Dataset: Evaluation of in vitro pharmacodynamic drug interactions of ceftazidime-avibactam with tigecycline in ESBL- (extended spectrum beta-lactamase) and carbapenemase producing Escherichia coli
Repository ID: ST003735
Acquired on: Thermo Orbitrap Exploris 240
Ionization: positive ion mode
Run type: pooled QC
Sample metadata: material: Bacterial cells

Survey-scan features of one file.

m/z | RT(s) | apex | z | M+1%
86.0963 | 593 | 4.9e6 | - | -
265.0851 | 593 | 4.2e6 | 1 | 11
334.1606 | 593 | 2.6e6 | 1 | 18
616.2926 | 593 | 1.7e6 | 1 | 32
275.1235 | 593 | 9.5e5 | - | -
473.1874 | 594 | 7.1e5 | 1 | 18
201.1232 | 594 | 5.9e5 | - | -
459.2447 | 594 | 5.7e5 | 1 | 25
298.1870 | 595 | 2.2e6 | 1 | 15
74.0599 | 595 | 1.5e6 | - | -
274.1758 | 595 | 1.3e6 | 1 | 18
370.1582 | 595 | 1.1e6 | 1 | 19
410.1917 | 595 | 7.7e5 | - | -
186.1236 | 596 | 3.7e6 | - | -
376.1711 | 596 | 3.1e6 | 1 | 19
167.0894 | 596 | 6.8e5 | - | -
287.1346 | 596 | 6.7e5 | - | -
390.1868 | 596 | 3.3e6 | 1 | 22
287.1479 | 596 | 1.5e6 | - | -
437.2503 | 596 | 1.2e6 | 1 | 19
120.0653 | 597 | 4.9e6 | - | -
161.0919 | 597 | 3.0e6 | 1 | 9
483.2556 | 597 | 1.8e6 | 1 | 27
468.2084 | 597 | 1.8e6 | 1 | 23
274.1870 | 597 | 7.0e5 | - | -
286.1424 | 597 | 6.3e5 | - | -
533.2325 | 597 | 6.3e5 | 1 | 28
150.0581 | 598 | 4.4e6 | - | -
408.1762 | 598 | 2.0e6 | 1 | 24
291.1424 | 598 | 1.8e6 | 1 | 14
186.6252 | 598 | 8.0e5 | - | -
488.3076 | 599 | 6.6e5 | - | -
423.2598 | 600 | 6.0e6 | 1 | 23
90.0548 | 600 | 5.9e6 | - | -
269.1510 | 600 | 1.2e6 | - | -
269.1729 | 600 | 6.4e5 | - | -
284.1713 | 601 | 1.6e6 | 1 | 14
260.1967 | 601 | 9.8e5 | 1 | 17
473.2239 | 602 | 6.4e5 | 1 | 32
432.2085 | 602 | 5.5e5 | - | -
269.1104 | 603 | 2.5e6 | 1 | 22
170.0923 | 603 | 1.9e6 | - | -
248.1258 | 603 | 1.6e6 | - | -
229.1181 | 603 | 9.9e5 | - | -
258.1559 | 603 | 8.4e5 | - | -
515.2321 | 603 | 6.1e5 | 1 | 32
216.1341 | 603 | 6.1e5 | - | -
285.0842 | 603 | 5.7e5 | - | -
493.2499 | 604 | 5.6e6 | 1 | 20
120.0653 | 604 | 4.1e6 | - | -
148.0603 | 604 | 2.8e6 | 1 | 6
446.2969 | 604 | 2.6e6 | 1 | 26
72.0794 | 604 | 1.3e6 | - | -
580.2816 | 604 | 1.1e6 | 1 | 32
624.2979 | 605 | 6.0e5 | - | -
86.0963 | 606 | 5.0e6 | - | -
269.1132 | 606 | 4.2e6 | 1 | 13
334.1606 | 606 | 4.0e6 | 1 | 17
475.2394 | 606 | 2.8e6 | 1 | 16
244.1655 | 606 | 6.8e5 | - | -
308.1238 | 606 | 6.0e5 | - | -
118.0861 | 607 | 5.3e6 | - | -
190.1185 | 607 | 2.5e6 | 1 | 8
291.0972 | 607 | 1.2e6 | 1 | 17
304.1500 | 607 | 6.4e5 | - | -
497.2462 | 608 | 6.1e5 | - | -
403.2186 | 608 | 5.8e5 | 1 | 20
87.0552 | 608 | 5.6e5 | - | -
133.0606 | 609 | 3.7e6 | 1 | 4
751.3720 | 609 | 1.9e6 | 1 | 29
414.2093 | 609 | 1.6e6 | 1 | 15
256.1423 | 609 | 8.8e5 | 1 | 15
269.1497 | 609 | 1.5e6 | - | -
175.1076 | 609 | 1.3e6 | - | -
110.0712 | 609 | 6.7e5 | - | -
515.2567 | 609 | 6.5e5 | 1 | 30
269.1461 | 609 | 6.5e5 | - | -
458.2970 | 609 | 6.3e5 | 1 | 26
260.1239 | 609 | 6.2e5 | - | -
358.2464 | 610 | 8.5e5 | - | -
388.1349 | 610 | 8.4e5 | - | -
437.2505 | 610 | 6.6e5 | 1 | 23
587.2598 | 611 | 3.1e6 | 1 | 25
251.1501 | 611 | 3.0e6 | 1 | 13
179.1284 | 611 | 1.9e6 | 2 | 31
561.7979 | 611 | 1.2e6 | 2 | 59
410.1555 | 611 | 7.8e5 | - | -
110.0568 | 611 | 7.7e5 | - | -
612.2979 | 611 | 6.2e5 | - | -
60.0443 | 612 | 5.5e6 | 1 | 3
270.1577 | 612 | 3.5e6 | - | -
191.1025 | 612 | 2.6e6 | 1 | 8
88.0392 | 612 | 2.4e6 | - | -
457.2401 | 612 | 1.8e6 | 1 | 22
74.0599 | 612 | 1.8e6 | - | -
67.2906 | 612 | 6.0e5 | - | -
112.0868 | 612 | 5.8e5 | - | -
270.1810 | 613 | 3.0e6 | 1 | 14
525.3389 | 613 | 2.8e6 | 1 | 28
345.2494 | 613 | 2.3e6 | - | -
271.1673 | 613 | 1.5e6 | - | -
120.0806 | 613 | 1.5e6 | - | -
569.2757 | 613 | 1.1e6 | 1 | 27
354.2132 | 613 | 7.2e5 | - | -
166.0861 | 614 | 6.3e6 | - | -
346.0544 | 615 | 9.7e5 | 1 | 15
513.3138 | 615 | 7.0e5 | - | -
568.2719 | 616 | 3.8e6 | - | -
390.1868 | 616 | 2.4e6 | 1 | 19
608.2665 | 616 | 6.6e5 | 1 | 21
156.0767 | 617 | 2.7e6 | 1 | 11
412.1840 | 617 | 8.6e5 | 1 | 18
329.1817 | 617 | 6.6e5 | - | -
269.1014 | 617 | 6.6e5 | - | -
484.2032 | 617 | 6.3e5 | 1 | 34
272.1350 | 618 | 4.0e6 | 1 | 10
269.1513 | 618 | 2.1e6 | 1 | 9
331.1609 | 618 | 8.9e5 | 1 | 28
269.1530 | 619 | 2.2e6 | 1 | 8
555.2289 | 619 | 1.3e6 | 1 | 29
269.1729 | 619 | 9.7e5 | - | -
513.2661 | 619 | 6.1e5 | - | -
110.0711 | 619 | 5.6e5 | - | -
516.3133 | 620 | 1.6e6 | 1 | 32
267.0949 | 620 | 1.4e6 | - | -
537.2659 | 620 | 7.2e5 | 1 | 23
568.2599 | 620 | 6.4e5 | - | -
269.2214 | 620 | 6.0e5 | - | -
502.2501 | 621 | 3.3e6 | 1 | 28
489.2186 | 621 | 2.4e6 | 1 | 30
70.0638 | 621 | 1.7e6 | - | -
515.2816 | 621 | 1.3e6 | 1 | 24
356.1426 | 621 | 7.1e5 | - | -
343.1720 | 621 | 6.5e5 | - | -
61.2787 | 621 | 6.2e5 | - | -
578.2658 | 621 | 2.5e6 | 1 | 25
246.1101 | 621 | 2.1e6 | - | -
591.2974 | 621 | 1.3e6 | 1 | 25
128.0704 | 621 | 6.8e5 | - | -
403.2185 | 621 | 6.4e5 | - | -
148.0602 | 621 | 5.7e5 | - | -
755.3551 | 622 | 1.1e6 | 1 | 42
536.3070 | 622 | 1.0e6 | - | -
237.9628 | 622 | 6.7e5 | - | -
150.0581 | 623 | 4.1e6 | - | -
420.1849 | 623 | 5.8e5 | - | -
475.2391 | 624 | 1.5e6 | - | -
199.0824 | 624 | 6.4e5 | - | -
256.1653 | 625 | 2.8e6 | 1 | 14
276.1074 | 625 | 2.7e6 | 1 | 10
168.0765 | 625 | 2.4e6 | - | -
323.1840 | 625 | 1.7e6 | - | -
318.1655 | 625 | 1.0e6 | 1 | 15
604.2813 | 625 | 8.8e5 | - | -
428.2102 | 625 | 7.4e5 | 2 | 46
361.1713 | 625 | 7.1e5 | - | -
409.2553 | 625 | 6.5e5 | 1 | 22
474.2186 | 625 | 5.5e5 | - | -
118.0861 | 626 | 5.5e6 | - | -
365.2180 | 626 | 6.1e5 | 1 | 24
227.6547 | 627 | 1.8e6 | - | -
120.0806 | 627 | 1.3e6 | - | -
191.1024 | 627 | 1.1e6 | - | -
428.2863 | 627 | 9.9e5 | 1 | 21
517.2862 | 627 | 6.5e5 | 1 | 37
608.2641 | 627 | 6.2e5 | - | -
411.2347 | 627 | 5.7e5 | - | -
244.1290 | 628 | 4.2e6 | - | -
586.2822 | 628 | 3.2e6 | 1 | 26
372.1874 | 628 | 1.2e6 | 1 | 19
258.1558 | 628 | 1.1e6 | - | -
430.1929 | 628 | 6.0e5 | - | -
168.0766 | 629 | 4.9e6 | 1 | 8
460.2332 | 629 | 7.6e5 | 1 | 24
506.2241 | 629 | 5.8e5 | - | -
384.1875 | 630 | 3.2e6 | 1 | 19
229.1293 | 630 | 1.9e6 | 1 | 12
231.0974 | 630 | 1.9e6 | 1 | 8
244.1654 | 630 | 8.6e5 | - | -
467.2608 | 631 | 1.4e6 | 1 | 23
230.1497 | 631 | 1.0e6 | 1 | 13
485.2349 | 631 | 7.0e5 | 1 | 27
227.1024 | 632 | 2.7e6 | 1 | 14
311.1235 | 632 | 2.5e6 | 1 | 14
387.1983 | 632 | 5.5e5 | - | -
90.0548 | 633 | 4.9e6 | - | -
147.0763 | 633 | 3.7e6 | 1 | 6
293.1129 | 633 | 1.5e6 | 1 | 17
186.1235 | 633 | 1.5e6 | - | -
275.1348 | 633 | 1.4e6 | - | -
520.2762 | 633 | 9.9e5 | 1 | 30
192.0865 | 633 | 8.6e5 | - | -
556.2720 | 633 | 8.2e5 | 1 | 29
346.1606 | 633 | 6.8e5 | 1 | 21
221.1130 | 634 | 5.2e6 | 1 | 10
237.0902 | 634 | 2.2e6 | 1 | 10
230.1133 | 634 | 8.7e5 | - | -
203.1025 | 634 | 8.5e5 | - | -
581.8136 | 634 | 1.2e6 | 2 | 56
359.2649 | 634 | 9.8e5 | 1 | 15
